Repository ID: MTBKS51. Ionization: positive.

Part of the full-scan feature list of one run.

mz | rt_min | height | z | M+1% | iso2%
548.499 | 15.88 | 1.8e2 | - | - | -
552.532 | 15.88 | 1.8e2 | - | - | -
510.483 | 15.89 | 1.8e2 | - | - | -
521.459 | 15.89 | 1.8e2 | - | - | -
508.463 | 15.89 | 1.7e2 | - | - | -
562.517 | 15.92 | 1.7e2 | - | - | -
566.550 | 15.92 | 1.7e2 | - | - | -
528.411 | 15.94 | 2.2e2 | - | - | -
564.523 | 15.95 | 2.0e2 | - | - | -
614.488 | 15.95 | 2.0e2 | - | - | -
535.477 | 15.96 | 1.8e2 | - | - | -
578.545 | 15.97 | 1.9e2 | - | - | -
524.495 | 15.97 | 1.8e2 | - | - | -
284.284 | 15.99 | 1.0e3 | - | - | -
590.545 | 15.99 | 1.7e2 | - | - | -
285.292 | 16.00 | 2.5e2 | 1 | 17 | -
563.499 | 16.02 | 1.7e2 | - | - | -
538.516 | 16.02 | 1.7e2 | - | - | -
619.593 | 16.04 | 2.0e2 | - | - | -
570.453 | 16.04 | 1.9e2 | - | - | -
310.286 | 16.05 | 2.1e3 | - | - | -
311.306 | 16.05 | 1.0e3 | - | - | -
531.416 | 16.05 | 3.6e2 | - | - | -
293.278 | 16.05 | 2.2e2 | - | - | -
482.421 | 16.05 | 2.1e2 | - | - | -
310.732 | 16.05 | 2.1e2 | - | - | -
532.439 | 16.05 | 2.0e2 | - | - | -
561.486 | 16.05 | 1.7e2 | - | - | -
573.464 | 16.05 | 1.7e2 | - | - | -
564.532 | 16.06 | 1.9e2 | - | - | -
312.313 | 16.06 | 1.9e2 | - | - | -
620.596 | 16.06 | 1.8e2 | - | - | -
566.546 | 16.06 | 1.7e2 | - | - | -
562.508 | 16.06 | 1.7e2 | - | - | -
312.310 | 16.08 | 1.8e2 | - | - | -
566.542 | 16.10 | 1.9e2 | - | - | -
524.489 | 16.10 | 1.9e2 | - | - | -
507.448 | 16.10 | 1.7e2 | - | - | -
535.472 | 16.12 | 1.7e2 | - | - | -
550.510 | 16.13 | 1.8e2 | - | - | -
549.488 | 16.13 | 1.7e2 | - | - | -
503.412 | 16.17 | 1.7e2 | - | - | -
526.423 | 16.19 | 1.7e2 | - | - | -
336.315 | 16.21 | 1.0e3 | 1 | 30 | -
319.293 | 16.21 | 2.6e2 | 1 | 28 | -
614.481 | 16.21 | 2.0e2 | - | - | -
489.396 | 16.21 | 1.7e2 | - | - | -
529.422 | 16.22 | 2.0e2 | - | - | -
658.505 | 16.22 | 1.8e2 | - | - | -
477.401 | 16.23 | 1.8e2 | - | - | -
580.555 | 16.23 | 1.8e2 | - | - | -
491.416 | 16.24 | 1.7e2 | - | - | -
614.490 | 16.24 | 2.2e2 | - | - | -
454.373 | 16.24 | 1.8e2 | - | - | -
468.392 | 16.27 | 1.8e2 | - | - | -
465.396 | 16.28 | 1.7e2 | - | - | -
489.392 | 16.28 | 1.7e2 | - | - | -
524.482 | 16.29 | 1.8e2 | - | - | -
454.382 | 16.29 | 1.7e2 | - | - | -
579.510 | 16.29 | 1.7e2 | - | - | -
628.187 | 16.30 | 2.6e2 | 1 | 57 | 44
491.411 | 16.30 | 1.8e2 | - | - | -
517.430 | 16.30 | 1.7e2 | - | - | -
606.562 | 16.30 | 1.7e2 | - | - | -
535.465 | 16.30 | 1.7e2 | - | - | -
479.416 | 16.30 | 1.7e2 | - | - | -
484.378 | 16.32 | 2.6e2 | - | - | -
482.411 | 16.32 | 2.0e2 | - | - | -
505.432 | 16.32 | 1.7e2 | - | - | -
550.508 | 16.32 | 1.7e2 | - | - | -
593.521 | 16.33 | 1.7e2 | - | - | -
573.462 | 16.34 | 1.7e2 | - | - | -
475.384 | 16.34 | 1.7e2 | - | - | -
606.273 | 16.35 | 1.0e3 | - | - | -
570.461 | 16.35 | 1.9e2 | - | - | -
454.374 | 16.35 | 1.7e2 | - | - | -
607.280 | 16.36 | 4.0e3 | 1 | 43 | 12
607.533 | 16.36 | 1.7e2 | - | - | -
658.515 | 16.40 | 1.8e2 | - | - | -
521.462 | 16.42 | 1.7e2 | - | - | -
489.382 | 16.43 | 2.0e2 | - | - | -
535.462 | 16.44 | 1.9e2 | - | - | -
578.536 | 16.44 | 1.8e2 | - | - | -
832.625 | 16.46 | 2.5e2 | 1 | 47 | 30
531.443 | 16.46 | 1.7e2 | - | - | -
573.452 | 16.46 | 2.2e2 | - | - | -
572.449 | 16.47 | 2.1e2 | - | - | -
482.415 | 16.48 | 1.9e2 | - | - | -
526.426 | 16.48 | 1.8e2 | - | - | -
101.068 | 16.50 | 4.3e2 | - | - | -
788.599 | 16.50 | 3.0e2 | 1 | 51 | -
454.378 | 16.51 | 1.7e2 | - | - | -
744.572 | 16.51 | 3.8e2 | 1 | 49 | 31
605.518 | 16.51 | 1.7e2 | - | - | -
614.494 | 16.52 | 2.3e2 | - | - | -
528.407 | 16.54 | 2.4e2 | - | - | -
700.549 | 16.56 | 4.2e2 | - | - | -
701.561 | 16.56 | 2.1e2 | - | - | -
579.506 | 16.56 | 1.7e2 | - | - | -
656.525 | 16.57 | 4.7e2 | 1 | 45 | -
